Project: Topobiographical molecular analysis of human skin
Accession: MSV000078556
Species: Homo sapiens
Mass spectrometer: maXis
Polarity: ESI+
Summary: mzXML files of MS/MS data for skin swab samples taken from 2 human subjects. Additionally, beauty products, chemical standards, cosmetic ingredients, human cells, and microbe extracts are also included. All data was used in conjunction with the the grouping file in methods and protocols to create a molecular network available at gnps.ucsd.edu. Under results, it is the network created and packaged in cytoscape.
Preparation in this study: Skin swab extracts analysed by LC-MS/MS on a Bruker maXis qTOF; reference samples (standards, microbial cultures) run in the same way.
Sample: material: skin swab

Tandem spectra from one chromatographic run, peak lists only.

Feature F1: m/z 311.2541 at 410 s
311.254 : 100
253.105 : 8
309.246 : 7
249.256 : 6
109.058 : 5
309.132 : 5
249.088 : 5
154.963 : 5
291.197 : 5

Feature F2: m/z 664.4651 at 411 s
664.469 : 100
365.134 : 45
325.199 : 19
366.138 : 12
337.099 : 9
367.131 : 7
285.975 : 7
149.102 : 6
660.528 : 6
661.518 : 6
662.517 : 6
152.093 : 6
374.717 : 6
389.237 : 6
143.111 : 5
199.143 : 5
105.034 : 5
119.082 : 5
162.135 : 5
239.118 : 5
255.165 : 5
309.200 : 5
419.243 : 5
661.387 : 5
161.124 : 5
285.018 : 5
510.202 : 5
647.396 : 5
175.095 : 5
184.067 : 5
189.127 : 5
311.228 : 5
491.180 : 5
661.737 : 5
123.081 : 4
135.109 : 4

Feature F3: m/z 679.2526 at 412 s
365.134 : 100
337.103 : 41
366.137 : 17
338.111 : 9
677.470 : 9
184.075 : 5
339.112 : 4
484.733 : 4
133.081 : 3
190.134 : 3
205.038 : 3
318.207 : 3
208.136 : 3
337.201 : 3
355.148 : 3
367.144 : 3
371.311 : 3
157.011 : 3
166.087 : 3
283.268 : 3
431.714 : 3
513.733 : 3
518.005 : 3
163.151 : 3
323.117 : 3
395.289 : 3
413.289 : 3
636.411 : 3
100.993 : 2
450.301 : 2
493.342 : 2
149.131 : 2
157.101 : 2
175.071 : 2
178.116 : 2
178.999 : 2

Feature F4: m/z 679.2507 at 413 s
365.135 : 100
337.103 : 44
366.137 : 23
677.481 : 16
338.106 : 8
119.089 : 6
311.292 : 4
213.168 : 4
339.963 : 4
268.108 : 3
367.139 : 3
675.445 : 3
323.192 : 3
137.096 : 3
227.119 : 3
333.945 : 3
418.323 : 3
191.191 : 3
311.150 : 3
366.020 : 3
380.939 : 3
306.253 : 3
341.156 : 3
109.066 : 3
117.088 : 3
134.092 : 3
243.153 : 3
657.743 : 3
93.067 : 2
361.270 : 2
131.086 : 2
164.118 : 2
275.149 : 2
291.224 : 2
310.852 : 2
312.295 : 2

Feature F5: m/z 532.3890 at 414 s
532.388 : 100
529.351 : 8
147.113 : 5
233.080 : 5
530.355 : 5
510.202 : 4
513.359 : 3
119.045 : 3
134.089 : 3
167.979 : 3
193.082 : 3
285.807 : 3
316.235 : 3
92.057 : 3
207.207 : 3
265.180 : 3
271.033 : 3
307.176 : 3
325.188 : 3
509.614 : 3
156.069 : 3
329.206 : 3
337.105 : 3
465.296 : 3
508.178 : 3
520.996 : 3
185.941 : 3
191.183 : 3
301.132 : 3
348.291 : 3
367.273 : 3
425.331 : 3
519.730 : 3
529.251 : 3
451.315 : 2
512.405 : 2

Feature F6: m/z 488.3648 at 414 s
488.362 : 100
468.379 : 4
433.290 : 3
155.107 : 3
214.110 : 3
177.108 : 3
221.181 : 3
209.158 : 3
221.965 : 3
295.077 : 3
399.443 : 3
482.307 : 3
141.090 : 3
453.350 : 3
472.395 : 3
191.183 : 3
288.145 : 3
367.662 : 3
391.225 : 3
454.332 : 3
109.064 : 2
237.212 : 2
345.233 : 2
409.237 : 2
481.238 : 2
109.097 : 2
141.960 : 2
175.147 : 2
267.272 : 2
273.102 : 2
286.177 : 2
338.041 : 2
365.146 : 2
377.285 : 2
382.104 : 2
484.409 : 2

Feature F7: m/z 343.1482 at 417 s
163.074 : 100
105.032 : 66
164.078 : 30
325.251 : 12
324.371 : 8
341.261 : 7
106.038 : 6
340.719 : 5
309.211 : 5
332.196 : 5
273.214 : 5
309.259 : 5
123.116 : 4
145.080 : 4
325.383 : 4
327.075 : 4
113.095 : 4
163.815 : 4
277.178 : 4
297.167 : 4
97.066 : 4
231.863 : 4
260.923 : 4
267.012 : 4
341.139 : 4

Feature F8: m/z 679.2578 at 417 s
365.134 : 100
337.103 : 54
366.140 : 25
338.107 : 12
677.477 : 10
367.141 : 6
435.321 : 3
163.075 : 3
663.423 : 2
672.949 : 2
459.307 : 2
251.141 : 2
647.889 : 2
677.414 : 2
339.111 : 2
127.110 : 2
419.317 : 2
675.866 : 2
213.107 : 2
356.290 : 2
361.236 : 2
587.375 : 2
133.081 : 2
243.099 : 2
263.163 : 2
275.275 : 2
321.211 : 2
361.262 : 2
408.204 : 2
527.779 : 2
649.317 : 2
669.909 : 2
151.146 : 1
243.128 : 1
277.181 : 1
279.164 : 1

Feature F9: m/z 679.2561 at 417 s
365.134 : 100
337.102 : 49
366.140 : 23
677.472 : 8
102.066 : 6
338.108 : 5
367.133 : 4
265.157 : 4
339.110 : 4
366.272 : 4
627.377 : 4
437.336 : 3
218.111 : 3
384.042 : 3
177.089 : 3
381.274 : 3
117.067 : 3
142.083 : 3
165.138 : 3
146.089 : 3
157.099 : 3
291.234 : 3
364.220 : 3
149.141 : 3
151.075 : 3
159.096 : 3
179.124 : 3
312.293 : 3
439.303 : 3
279.219 : 3
287.089 : 3
667.391 : 3
130.079 : 3
157.119 : 3
177.108 : 3
245.138 : 3

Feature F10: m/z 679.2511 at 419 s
365.135 : 100
337.103 : 47
366.138 : 30
338.107 : 14
221.138 : 10
311.299 : 9
177.112 : 7
367.146 : 6
243.152 : 6
677.473 : 5
322.778 : 4
312.296 : 4
441.268 : 4
186.128 : 4
212.144 : 4
336.111 : 4
185.781 : 4
199.127 : 3
213.136 : 3
262.119 : 3
309.187 : 3
321.231 : 3
335.182 : 3
339.108 : 3
630.263 : 3
394.254 : 3
435.333 : 3
586.345 : 3
164.105 : 3
284.160 : 3
395.756 : 3
529.361 : 3
670.454 : 3
146.088 : 3
195.212 : 3
215.014 : 3

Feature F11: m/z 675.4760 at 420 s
365.134 : 100
337.102 : 41
675.472 : 33
366.139 : 11
311.290 : 7
133.083 : 5
163.073 : 5
131.072 : 5
338.102 : 4
672.469 : 4
672.527 : 4
379.737 : 4
217.131 : 3
471.341 : 3
315.122 : 3
144.078 : 3
102.065 : 3
111.073 : 3
251.123 : 3
124.080 : 3
245.141 : 3
343.311 : 3
377.188 : 3
425.262 : 3
643.877 : 3
113.064 : 3
146.092 : 3
195.143 : 3
259.170 : 3
538.817 : 3
614.407 : 3
615.309 : 3
641.408 : 3
673.718 : 3
159.116 : 3
234.175 : 3

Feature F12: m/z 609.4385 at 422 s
609.436 : 100
163.074 : 50
221.117 : 22
133.085 : 17
395.367 : 15
531.391 : 13
600.922 : 13
105.031 : 13
396.367 : 9
369.134 : 8
601.925 : 7
121.097 : 7
164.078 : 7
267.159 : 7
311.256 : 7
601.424 : 7
337.107 : 7
532.388 : 7
502.815 : 6
268.162 : 6
309.240 : 5
312.259 : 5
581.694 : 5
589.430 : 5
606.470 : 5
607.421 : 5
239.164 : 5
328.760 : 5
535.642 : 5
607.886 : 4
207.062 : 4
264.096 : 4
266.139 : 4
471.488 : 4
524.820 : 4
527.439 : 4

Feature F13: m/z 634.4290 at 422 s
631.449 : 100
337.104 : 81
631.953 : 60
634.429 : 52
631.242 : 43
632.448 : 32
311.294 : 28
632.236 : 25
338.103 : 17
133.086 : 15
623.433 : 13
177.112 : 13
333.184 : 12
536.554 : 12
625.919 : 12
402.832 : 11
262.118 : 10
629.690 : 10
339.213 : 10
417.260 : 10
622.932 : 10
384.242 : 9
234.145 : 9
455.773 : 9
603.702 : 9
632.537 : 9
117.095 : 8
235.153 : 8
362.121 : 8
368.906 : 8
421.243 : 8
447.265 : 8
468.497 : 8
581.857 : 8

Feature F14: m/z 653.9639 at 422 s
337.103 : 100
338.106 : 30
365.138 : 20
313.167 : 11
366.132 : 8
339.110 : 7
651.416 : 6
311.260 : 5
644.953 : 5
377.219 : 5
311.294 : 5
314.156 : 5
124.080 : 4
166.126 : 4
292.219 : 4
628.174 : 4
651.456 : 4
168.105 : 4
255.168 : 4
281.148 : 4
357.249 : 4
612.404 : 4
599.435 : 4
622.913 : 4
626.352 : 4
653.959 : 4
313.233 : 3
506.576 : 3
518.313 : 3
549.097 : 3
550.944 : 3
137.101 : 3
156.076 : 3
179.990 : 3
261.107 : 3
309.281 : 3

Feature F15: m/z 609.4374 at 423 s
609.436 : 100
163.074 : 51
395.366 : 29
133.087 : 27
311.292 : 21
311.253 : 19
221.113 : 18
164.073 : 16
105.033 : 15
600.931 : 15
603.914 : 15
429.372 : 14
531.389 : 13
395.448 : 12
267.154 : 11
315.151 : 11
396.369 : 11
419.659 : 11
601.424 : 11
178.112 : 10
102.069 : 10
123.116 : 10
398.387 : 10
221.142 : 9
295.679 : 9
361.977 : 9
527.433 : 9
215.109 : 9
220.127 : 9
361.697 : 9
227.941 : 8
237.118 : 8
267.282 : 8
273.174 : 8
419.212 : 8
445.052 : 8

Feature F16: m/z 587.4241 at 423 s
587.422 : 100
578.910 : 15
579.406 : 8
177.111 : 8
124.077 : 6
133.084 : 5
569.316 : 4
377.224 : 4
125.128 : 4
141.116 : 4
172.114 : 4
584.365 : 4
585.374 : 4
265.178 : 4
134.087 : 3
155.095 : 3
197.220 : 3
483.277 : 3
293.147 : 3
139.106 : 3
536.392 : 3
550.388 : 3

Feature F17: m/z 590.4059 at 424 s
587.926 : 100
587.423 : 73
590.403 : 59
588.426 : 26
578.913 : 26
133.085 : 16
579.418 : 12
243.153 : 12
177.109 : 9
285.280 : 8
102.063 : 8
134.087 : 8
582.386 : 8
221.136 : 7
155.107 : 7
190.123 : 7
260.153 : 7
309.686 : 7
333.184 : 7
494.309 : 7
85.101 : 7
311.305 : 7
350.279 : 7
437.301 : 7
211.130 : 6
287.207 : 6
299.167 : 6
438.320 : 6
580.295 : 6

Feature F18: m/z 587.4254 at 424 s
587.423 : 100
579.411 : 23
578.915 : 17
177.113 : 12
133.086 : 11
144.080 : 10
221.135 : 9
311.293 : 9
349.777 : 8
579.969 : 7
256.147 : 7
115.074 : 6
327.215 : 6
569.291 : 6
585.886 : 6
245.139 : 6
293.168 : 6
307.273 : 6
113.097 : 5
326.262 : 5
371.242 : 5
465.823 : 5
124.078 : 5
210.117 : 5
354.826 : 5
262.110 : 5
294.838 : 5
102.065 : 5
275.265 : 5

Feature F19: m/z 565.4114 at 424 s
565.411 : 100
556.893 : 22
133.084 : 11
557.397 : 11
557.901 : 8
559.383 : 8
559.879 : 7
557.322 : 6
459.296 : 6
487.315 : 5
325.197 : 4
334.197 : 4
393.805 : 4
333.184 : 4
375.707 : 4
109.097 : 4
546.361 : 4
196.082 : 4
295.685 : 3
102.065 : 3
177.112 : 3
217.108 : 3
311.996 : 3
450.272 : 3
117.087 : 3
222.125 : 3
270.061 : 3
453.238 : 3
502.343 : 3
531.376 : 3
546.049 : 3
134.088 : 3

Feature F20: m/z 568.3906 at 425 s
565.409 : 100
565.910 : 96
568.387 : 89
566.411 : 41
556.894 : 28
559.371 : 24
559.874 : 22
557.394 : 16
558.412 : 10
558.163 : 9
124.078 : 9
557.898 : 9
365.136 : 8
285.273 : 8
133.086 : 7
377.219 : 7
117.088 : 7
566.271 : 7
371.219 : 6
450.782 : 6
337.103 : 6
361.746 : 6
155.096 : 6
177.109 : 6
450.283 : 6
563.397 : 6
276.143 : 5
222.149 : 5
549.370 : 5
565.571 : 5

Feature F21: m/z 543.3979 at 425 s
543.397 : 100
535.386 : 33
534.882 : 30
537.361 : 9
177.112 : 8
133.086 : 6
144.074 : 6
535.887 : 5
537.862 : 5
155.176 : 4
538.363 : 4
507.500 : 4
197.225 : 3
111.071 : 3
428.756 : 3
540.436 : 3
150.060 : 3
337.111 : 3
541.357 : 3
252.166 : 3
501.362 : 3
517.449 : 3
259.970 : 3
525.380 : 3
187.152 : 2
261.116 : 2
465.356 : 2
481.971 : 2
358.769 : 2

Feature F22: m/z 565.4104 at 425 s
565.410 : 100
556.892 : 35
557.402 : 32
133.084 : 27
559.378 : 19
177.107 : 15
366.146 : 13
325.196 : 12
458.783 : 12
153.080 : 11
251.124 : 11
351.247 : 10
545.357 : 10
111.073 : 10
163.108 : 10
199.123 : 10
274.184 : 10
459.294 : 10
501.492 : 10
513.296 : 10
267.155 : 9
416.083 : 9
520.334 : 9
540.410 : 9
118.099 : 9
125.094 : 9
508.331 : 9
557.898 : 9
109.027 : 9
560.389 : 9
285.283 : 8
338.100 : 8
350.271 : 8
352.952 : 8
499.739 : 8
510.368 : 8

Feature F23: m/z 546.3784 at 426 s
546.377 : 100
543.395 : 81
543.898 : 62
534.882 : 46
544.400 : 44
537.357 : 26
535.382 : 24
133.082 : 18
439.257 : 13
537.869 : 13
536.384 : 11
285.275 : 10
333.187 : 9
535.884 : 9
221.137 : 9
538.349 : 9
428.256 : 8
337.102 : 7
439.759 : 7
117.094 : 7
436.775 : 6
485.345 : 6
419.220 : 6
376.204 : 6
544.288 : 6
265.155 : 6
375.202 : 6
144.078 : 6
275.242 : 6
327.757 : 6
155.097 : 5

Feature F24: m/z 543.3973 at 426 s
543.397 : 100
534.880 : 28
535.380 : 12
133.086 : 11
537.360 : 9
535.886 : 7
526.865 : 6
439.260 : 6
333.189 : 6
510.498 : 6
537.865 : 6
207.136 : 6
541.447 : 6
536.387 : 5
541.360 : 5
505.350 : 5
337.106 : 5
328.186 : 4
507.503 : 4
428.770 : 4
111.085 : 4
210.117 : 4
510.003 : 4
536.028 : 4
186.112 : 4
327.761 : 4
124.081 : 3
295.694 : 3
512.913 : 3
528.433 : 3
107.084 : 3
163.068 : 3
276.150 : 3
297.274 : 3
394.811 : 3
396.278 : 3

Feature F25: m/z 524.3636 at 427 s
524.363 : 100
521.884 : 63
521.385 : 55
512.869 : 36
515.346 : 35
522.383 : 32
513.371 : 31
515.854 : 28
513.869 : 25
521.211 : 22
522.213 : 18
133.083 : 14
102.066 : 12
349.772 : 11
516.848 : 11
417.735 : 10
514.383 : 9
177.110 : 9
333.188 : 8
131.070 : 8
507.360 : 8
221.136 : 7
377.214 : 7
319.242 : 7
211.130 : 6
489.353 : 6
516.357 : 6
337.107 : 6
89.064 : 5
515.935 : 5

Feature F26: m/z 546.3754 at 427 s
546.373 : 100
543.393 : 76
543.899 : 64
544.391 : 60
534.882 : 49
535.380 : 49
337.104 : 40
535.883 : 34
537.864 : 29
544.822 : 29
436.767 : 28
526.373 : 21
377.200 : 20
276.153 : 19
102.067 : 18
232.144 : 18
537.355 : 18
466.115 : 17
371.786 : 16
194.155 : 15
177.109 : 14
404.029 : 14
249.113 : 14
266.185 : 14
319.230 : 14
435.229 : 13
461.316 : 13
529.347 : 13
538.355 : 13
133.082 : 13
305.231 : 13
505.395 : 13
544.044 : 13

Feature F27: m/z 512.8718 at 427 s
512.868 : 100
177.090 : 48
414.761 : 32
133.083 : 25
510.338 : 18
371.796 : 18
365.128 : 17
285.281 : 16
511.341 : 14
377.199 : 14
509.825 : 14
504.348 : 13
105.041 : 11
288.168 : 11
288.914 : 11
503.278 : 11
188.092 : 10
327.204 : 10
333.186 : 10
352.754 : 10
393.816 : 10
413.940 : 10
417.249 : 10
464.323 : 10
502.320 : 10
407.253 : 10
415.816 : 10
435.038 : 10
509.771 : 10
121.034 : 10
124.996 : 10
165.087 : 10
364.113 : 10
374.259 : 10
510.400 : 10

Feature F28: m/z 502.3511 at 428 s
499.370 : 100
493.335 : 97
502.347 : 96
491.356 : 88
490.855 : 56
499.867 : 53
493.836 : 45
500.374 : 27
133.085 : 25
491.859 : 24
289.158 : 14
492.357 : 13
276.162 : 13
177.107 : 12
333.185 : 11
327.756 : 10
265.167 : 9
221.136 : 9
384.234 : 8
392.739 : 8
494.343 : 8
377.209 : 7
395.219 : 7
492.856 : 7
285.277 : 7
232.127 : 7
495.333 : 7
199.128 : 6
437.230 : 6
444.314 : 6

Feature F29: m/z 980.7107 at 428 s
980.709 : 100
285.280 : 15
963.629 : 9
93.073 : 8
530.089 : 8
312.741 : 8
157.101 : 8
366.131 : 8
680.204 : 8
133.083 : 7
202.068 : 7
255.117 : 7
193.109 : 7
203.067 : 7
397.371 : 7
964.687 : 7
205.149 : 7
740.416 : 7
771.342 : 7
193.134 : 6
348.840 : 6
417.276 : 6
667.385 : 6
787.571 : 6
166.080 : 6
188.100 : 6
303.206 : 6
367.101 : 6
463.073 : 6
479.329 : 6
966.697 : 6
386.404 : 4
963.693 : 4
978.705 : 4

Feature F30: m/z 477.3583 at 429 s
468.843 : 100
477.359 : 97
471.322 : 61
469.346 : 57
471.824 : 39
469.846 : 23
133.083 : 14
362.217 : 9
370.739 : 7
177.110 : 6
254.137 : 6
102.064 : 5
232.131 : 5
329.304 : 5
377.219 : 5
117.092 : 5
265.165 : 5
349.771 : 5
285.281 : 5
470.343 : 5
252.167 : 4
199.129 : 4
460.329 : 4
472.326 : 4
460.831 : 4
472.825 : 4
127.117 : 4
331.172 : 4
371.236 : 4
333.187 : 4
